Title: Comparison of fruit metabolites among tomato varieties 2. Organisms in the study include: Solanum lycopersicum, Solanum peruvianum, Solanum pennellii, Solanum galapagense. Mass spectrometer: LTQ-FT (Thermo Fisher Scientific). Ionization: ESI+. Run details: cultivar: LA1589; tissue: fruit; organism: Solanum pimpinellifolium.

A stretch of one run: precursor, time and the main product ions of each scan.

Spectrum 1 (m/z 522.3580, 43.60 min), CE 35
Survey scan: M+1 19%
m/z: 184.1420 504.3481
Height: 100 51

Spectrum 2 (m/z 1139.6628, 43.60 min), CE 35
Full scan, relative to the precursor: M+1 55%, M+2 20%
m/z: 1081.5214 1121.5530 1082.5295
Height: 100 39 4

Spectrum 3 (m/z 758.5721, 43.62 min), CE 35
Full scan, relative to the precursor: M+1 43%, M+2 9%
m/z: 502.3495 575.3455 496.3259 478.3027 740.2310 520.3954 715.3266 617.5233 511.8758 497.2688 479.4793
Height: 100 51 50 49 40 34 18 14 14 14 8

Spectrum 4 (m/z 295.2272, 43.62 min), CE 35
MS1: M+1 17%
m/z: 277.1552
Height: 100

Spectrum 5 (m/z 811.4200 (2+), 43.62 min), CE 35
m/z: 736.7655 680.2136 737.4607 788.5263 1165.5009 680.9938 666.2228 722.7344 793.7280 1222.5714 1164.4060 728.1593 1066.4678 1065.5209 666.9297 723.5529 1166.4727 802.1697
Height: 100 45 33 26 19 17 12 11 10 10 8 7 7 7 6 6 5 5

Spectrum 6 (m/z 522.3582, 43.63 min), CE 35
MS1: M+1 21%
m/z: 184.0677 504.3807
Height: 100 57

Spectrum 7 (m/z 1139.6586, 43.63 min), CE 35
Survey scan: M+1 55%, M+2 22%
m/z: 1081.5789 1121.6229
Height: 100 37

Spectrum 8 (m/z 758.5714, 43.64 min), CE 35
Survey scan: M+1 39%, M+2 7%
m/z: 496.2087 502.6800 617.4729 478.4700 575.4731 740.2564 480.4312 605.1440 660.3088 309.3799 501.3259
Height: 100 90 50 48 45 25 23 22 20 18 5

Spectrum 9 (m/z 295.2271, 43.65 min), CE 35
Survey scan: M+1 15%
m/z: 277.1638
Height: 100

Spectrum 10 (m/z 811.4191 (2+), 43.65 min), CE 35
m/z: 736.7520 680.2365 737.4711 788.5108 1165.5417 723.0251 680.9780 666.2664 793.6411 1164.4424 1222.5577 1066.4211 1166.6016 802.1713 667.1197 728.2172 1065.4873
Height: 100 47 28 22 18 16 16 15 10 9 9 8 6 5 5 5 4

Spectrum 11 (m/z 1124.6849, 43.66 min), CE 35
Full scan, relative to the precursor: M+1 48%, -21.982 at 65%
m/z: 1066.5950 1106.6394 1065.5747 995.6357 1105.6628
Height: 100 26 24 8 6

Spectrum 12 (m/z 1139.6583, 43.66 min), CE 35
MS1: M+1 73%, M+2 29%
m/z: 1081.5170 1121.5624 1010.4926
Height: 100 40 4

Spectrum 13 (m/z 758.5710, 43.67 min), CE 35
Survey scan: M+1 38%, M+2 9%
m/z: 502.2897 496.3484 626.4020 447.3978 575.2817 554.1881 624.8645 522.7236 617.6004 644.2518 502.8914 456.4835 514.3929 573.1959 740.5964 741.6439
Height: 100 49 43 34 30 30 24 19 18 17 13 13 12 7 6 5

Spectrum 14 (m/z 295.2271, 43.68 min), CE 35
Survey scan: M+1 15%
m/z: 277.1216
Height: 100

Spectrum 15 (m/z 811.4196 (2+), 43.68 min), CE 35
m/z: 736.8074 680.1750 737.4570 788.5351 1165.5422 680.9640 666.5283 722.8094 1222.5116 1066.4617 793.9737 1164.5654 1166.4814 665.9272 723.4312 995.4003 728.0822 802.0989
Height: 100 39 33 23 18 18 13 12 10 7 7 7 6 6 6 5 5 5

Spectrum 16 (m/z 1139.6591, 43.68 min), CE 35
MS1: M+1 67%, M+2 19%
m/z: 1081.5615 1121.5945 1010.5183
Height: 100 41 5

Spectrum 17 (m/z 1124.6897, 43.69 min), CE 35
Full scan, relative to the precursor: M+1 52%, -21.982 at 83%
m/z: 1066.5837 1106.5764 1065.6021 995.5985 1105.5924
Height: 100 26 23 8 5

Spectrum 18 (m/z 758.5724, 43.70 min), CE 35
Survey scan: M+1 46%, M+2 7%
m/z: 502.2127 496.3901 617.4459 478.3433 337.3804 327.1510 464.2104 520.7647 660.1264 629.9892 298.8857 420.7064 644.4504 673.2927 596.4861 443.3639 524.4732 574.6519
Height: 100 43 33 22 16 14 12 11 11 10 10 10 10 10 8 8 8 6

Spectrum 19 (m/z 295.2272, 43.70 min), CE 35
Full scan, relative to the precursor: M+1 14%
m/z: 277.1631
Height: 100

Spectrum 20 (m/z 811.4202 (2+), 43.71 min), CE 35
m/z: 736.7640 680.2206 737.4725 1165.5339 788.3113 722.9054 680.9604 666.2116 793.6365 1222.4763 789.0635 1066.5057 1164.5417 728.1295 1166.6082 802.0775 1065.6077 995.3856
Height: 100 59 34 21 19 18 17 15 11 10 10 8 8 7 6 6 5 4

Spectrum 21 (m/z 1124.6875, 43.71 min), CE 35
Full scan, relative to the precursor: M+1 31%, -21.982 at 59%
m/z: 1066.6135 1065.6198 1106.6267 1105.7522 995.5641
Height: 100 38 23 9 8

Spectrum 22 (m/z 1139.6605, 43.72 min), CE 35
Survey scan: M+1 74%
m/z: 1081.6039 1121.5776
Height: 100 39

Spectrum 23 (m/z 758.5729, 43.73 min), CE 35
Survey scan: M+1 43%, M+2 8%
m/z: 502.4922 715.3236 478.3676 496.3716 573.4134 498.4360 741.3143 575.4059 520.4241 479.4709 740.2394 617.4427 537.2957 660.0583 592.2480
Height: 100 58 40 27 22 18 14 13 13 13 10 9 8 6 5

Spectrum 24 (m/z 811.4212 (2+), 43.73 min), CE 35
m/z: 736.7897 680.2675 737.4818 788.5522 1165.5625 681.0291 722.8063 666.2739 1222.5428 1164.5544 1066.5028 728.1882 1166.5371 667.0291 793.4014 794.1732 802.0438 723.5500 1065.5367
Height: 100 43 37 25 22 17 14 10 10 7 6 6 6 5 5 5 4 4 4

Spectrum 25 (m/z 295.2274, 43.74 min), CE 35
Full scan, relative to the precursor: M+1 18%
m/z: 277.1270
Height: 100

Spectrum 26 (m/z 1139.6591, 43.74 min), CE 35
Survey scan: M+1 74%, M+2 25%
m/z: 1081.5527 1121.5665 1010.5364
Height: 100 37 4

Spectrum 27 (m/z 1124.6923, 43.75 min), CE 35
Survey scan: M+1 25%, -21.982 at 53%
m/z: 1066.6056 1065.6289 1106.6675 1105.6980 995.6818 994.6262
Height: 100 68 26 16 7 5

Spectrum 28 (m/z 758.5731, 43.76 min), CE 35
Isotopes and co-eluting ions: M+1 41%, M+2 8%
m/z: 502.2601 496.4872 498.2275 658.0134 270.8663 281.2341 617.8316 478.2840 711.7479 619.8633 722.4163 636.2253 460.2530 573.2515 500.2535 483.5308 547.1242
Height: 100 60 57 36 27 25 18 16 15 13 11 11 10 8 7 6 5

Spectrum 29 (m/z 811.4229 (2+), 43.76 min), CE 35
m/z: 736.7634 680.2224 737.4592 666.3638 1165.5276 788.3282 680.8610 1222.5725 793.7274 722.7473 789.0287 1066.5237 1166.5386 802.1332 1164.5457 727.7327 995.4387 723.5645
Height: 100 46 37 20 18 18 18 13 13 11 10 8 7 6 6 5 4 4

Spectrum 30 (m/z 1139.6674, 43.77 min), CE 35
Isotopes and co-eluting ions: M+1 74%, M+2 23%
m/z: 1081.5310 1121.5819 1082.6460
Height: 100 38 4

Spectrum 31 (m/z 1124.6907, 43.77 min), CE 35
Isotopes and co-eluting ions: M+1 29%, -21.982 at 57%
m/z: 1066.6008 1065.6328 1106.6298 1105.7654 995.6021 994.6339
Height: 100 48 24 14 9 4

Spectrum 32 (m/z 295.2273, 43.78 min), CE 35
m/z: 277.2214
Height: 100

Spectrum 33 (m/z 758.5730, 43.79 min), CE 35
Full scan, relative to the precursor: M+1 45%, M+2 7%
m/z: 478.2797 502.3186 496.4268 617.8918 575.5655 630.5732 553.4045 694.5308 607.2326 646.5494 500.5227 691.3087 455.3981 545.7500 677.5986 742.6967 546.4554 712.3461 547.4650 548.2430 501.1469 479.3486
Height: 100 88 74 50 46 34 21 19 18 16 16 15 14 13 13 12 11 11 9 9 6 5

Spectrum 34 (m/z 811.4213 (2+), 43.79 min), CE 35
m/z: 736.9442 680.2585 788.3524 1165.5461 722.8366 681.0171 666.5167 793.6414 1222.5415 1164.5629 1066.4880 728.1934 789.0565 1166.5580 723.4710 1065.5481
Height: 100 46 17 15 11 11 11 9 7 7 7 6 5 4 4 4

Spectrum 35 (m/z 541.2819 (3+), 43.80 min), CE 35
m/z: 736.5459 491.3489 509.6551 525.5823 680.0462
Height: 100 11 8 6 5

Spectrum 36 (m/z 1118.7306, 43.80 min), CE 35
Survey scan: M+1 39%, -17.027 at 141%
m/z: 956.4034 809.4749 827.4508 791.5692 989.2366 1100.5232 631.7938 881.5836 544.4604 857.5161 706.5701 760.3544 842.5695 779.0953 776.3939 807.9602 871.0620 810.1027 356.2596 971.4558 954.0316
Height: 100 76 61 39 37 30 30 14 10 8 8 7 7 7 6 6 6 6 6 6 5

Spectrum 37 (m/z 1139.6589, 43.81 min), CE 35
m/z: 1082.5748 1122.6195 1081.5853 1121.7365
Height: 100 40 34 15

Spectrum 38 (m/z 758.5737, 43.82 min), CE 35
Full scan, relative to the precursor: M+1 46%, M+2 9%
m/z: 502.5448 496.3089 607.6333 474.3410 575.4805 478.5735 617.3283 740.2767 494.5180 715.9379 498.4930
Height: 100 37 35 25 24 17 16 12 7 6 5

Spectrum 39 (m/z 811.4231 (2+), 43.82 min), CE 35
m/z: 736.7863 680.3919 737.4860 788.4059 793.7774 1165.5459 666.2611 722.8085 1164.6279 1222.5435 1066.4453 789.1194 1065.5806 723.5150 681.3251 666.9172 1166.6112 727.7513
Height: 100 69 38 17 16 15 13 10 10 9 8 7 6 5 5 5 4 4

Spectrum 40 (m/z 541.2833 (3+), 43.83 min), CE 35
m/z: 736.5094 491.3508 509.7482 525.6357 680.0461
Height: 100 15 11 6 6

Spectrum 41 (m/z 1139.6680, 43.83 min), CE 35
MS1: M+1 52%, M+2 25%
m/z: 1081.5209 1121.5852 1010.4844
Height: 100 38 4

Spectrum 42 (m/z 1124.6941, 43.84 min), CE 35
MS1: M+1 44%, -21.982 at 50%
m/z: 1066.6238 1065.7448 1106.6675 995.5947 1105.7609 1038.5946
Height: 100 44 25 8 8 5

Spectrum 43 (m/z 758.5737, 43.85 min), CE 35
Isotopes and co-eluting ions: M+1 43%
m/z: 502.5231 496.2637 478.3206 514.3219 616.4497 593.5759 547.1949 715.1945 733.9415 561.1747 723.2510 582.2261 595.4689 741.8582
Height: 100 89 59 25 24 21 20 20 14 10 10 8 7 6

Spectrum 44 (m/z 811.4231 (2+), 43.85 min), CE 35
m/z: 736.8325 680.2306 737.5173 788.7177 680.9614 1165.5829 666.1790 722.7668 793.5577 1164.5206 1222.5540 728.0378 1066.4888 1166.5344 1221.4923 995.5766
Height: 100 46 27 23 17 17 14 12 11 8 8 7 7 5 4 4

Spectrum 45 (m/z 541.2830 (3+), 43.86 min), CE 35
m/z: 736.5527 491.3457 509.6661 680.0545 525.7256
Height: 100 15 10 4 4

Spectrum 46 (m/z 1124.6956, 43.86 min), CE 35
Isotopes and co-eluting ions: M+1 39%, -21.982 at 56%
m/z: 1066.6262 1106.6284 1065.7250 995.5548
Height: 100 23 13 6

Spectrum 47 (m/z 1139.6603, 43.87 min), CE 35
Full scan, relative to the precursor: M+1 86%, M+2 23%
m/z: 1081.5598 1121.5911 1010.4575
Height: 100 41 5

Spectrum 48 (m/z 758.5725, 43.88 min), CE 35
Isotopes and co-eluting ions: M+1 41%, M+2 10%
m/z: 502.5637 616.8579 496.3338 478.3542 736.4222 740.2311 722.1550 715.2874
Height: 100 31 18 18 13 9 9 9

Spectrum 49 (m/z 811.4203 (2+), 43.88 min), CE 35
m/z: 736.9681 680.2202 1165.4979 788.4232 723.0135 680.9632 666.2712 793.6479 1066.5703 1222.5793 1164.4878 728.5423 1166.4370
Height: 100 39 19 17 13 13 9 8 6 6 6 5 4

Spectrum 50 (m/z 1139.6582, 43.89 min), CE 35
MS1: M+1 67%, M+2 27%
m/z: 1081.5580 1121.5835
Height: 100 36

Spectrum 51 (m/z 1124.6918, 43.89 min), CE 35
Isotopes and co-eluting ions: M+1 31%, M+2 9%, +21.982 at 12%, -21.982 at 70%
m/z: 1066.6215 1106.6425 1065.7274 995.6453 1105.9874
Height: 100 24 17 6 4

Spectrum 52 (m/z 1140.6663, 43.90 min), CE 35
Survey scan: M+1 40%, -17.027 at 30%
m/z: 1082.5972 1081.7205 1122.5400 1121.5879 1011.5745
Height: 100 74 45 22 4

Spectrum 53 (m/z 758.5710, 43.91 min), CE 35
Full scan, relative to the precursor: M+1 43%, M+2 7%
m/z: 496.2334 740.2766 389.1390 502.4564 617.5893 520.3287 601.1713 605.5492 635.8800 656.2516 497.9009 518.3507 545.0718 501.4583 715.3017
Height: 100 46 44 34 25 24 24 15 11 11 11 7 5 5 4

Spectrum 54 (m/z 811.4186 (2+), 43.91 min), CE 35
m/z: 736.7698 680.2255 737.4896 681.0068 1165.5149 788.3178 666.2480 722.7700 793.7558 1164.5300 1166.6219 788.9225 1066.4592 728.1488 1222.6111 666.9216 1065.3542 723.4586
Height: 100 58 32 20 17 16 13 12 11 9 8 7 7 7 6 6 4 4

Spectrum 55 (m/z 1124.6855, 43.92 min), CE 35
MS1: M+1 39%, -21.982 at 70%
m/z: 1066.6111 1106.6714 1065.6786 1106.0134 995.6069
Height: 100 22 21 8 8

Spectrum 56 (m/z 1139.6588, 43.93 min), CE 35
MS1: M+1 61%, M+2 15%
m/z: 1081.5131 1121.5581 1010.4895
Height: 100 37 5

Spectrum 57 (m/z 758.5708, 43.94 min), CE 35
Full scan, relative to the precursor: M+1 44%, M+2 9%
m/z: 502.3124 478.4414 520.2437 575.3041 499.2361 617.2863 429.1838 712.5879 722.7925 496.5279 468.4128 495.7107 518.3099 515.6276 740.1438 479.4687 319.1260 335.3360
Height: 100 65 44 39 37 33 14 14 13 13 12 10 9 9 8 6 6 5

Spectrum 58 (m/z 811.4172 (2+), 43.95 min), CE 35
m/z: 736.7469 680.2514 737.5803 788.3625 1165.5361 680.9284 722.7955 666.1616 1164.5190 793.7341 728.1015 1066.4103 789.1104 1222.5646 1065.4158 1166.5820 995.5034
Height: 100 53 34 21 18 14 12 11 11 10 7 7 6 6 5 5 4

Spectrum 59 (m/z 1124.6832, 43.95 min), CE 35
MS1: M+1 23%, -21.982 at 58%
m/z: 1066.6017 1065.6310 1106.6040 1105.6310 995.5585 994.5586 1038.6171
Height: 100 67 27 16 7 6 4

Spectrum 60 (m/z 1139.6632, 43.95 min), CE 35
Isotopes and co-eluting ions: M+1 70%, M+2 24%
m/z: 1081.5425 1121.5542 1010.4989
Height: 100 37 4

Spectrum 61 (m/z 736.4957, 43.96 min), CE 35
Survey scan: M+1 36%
m/z: 595.4377
Height: 100

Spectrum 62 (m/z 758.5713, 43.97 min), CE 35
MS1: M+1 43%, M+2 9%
m/z: 496.3711 502.4822 501.3400 617.6615 637.2795 478.1162 546.3672 660.2964 629.6848 736.0472 520.2316 547.1326 691.5775 562.6287 711.8279 428.4536 419.0577 740.1247 715.4709 714.6717 641.4653 478.7782
Height: 100 80 50 42 27 27 26 26 20 17 15 14 14 11 11 11 11 9 7 6 6 6

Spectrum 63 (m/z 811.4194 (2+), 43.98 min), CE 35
m/z: 736.9343 680.5287 1165.5424 722.9682 788.3141 679.9236 666.5277 793.6290 1164.5427 788.9897 1066.4999 1222.5476 737.9511 1166.4949
Height: 100 38 15 14 14 11 9 7 7 6 6 6 5 4
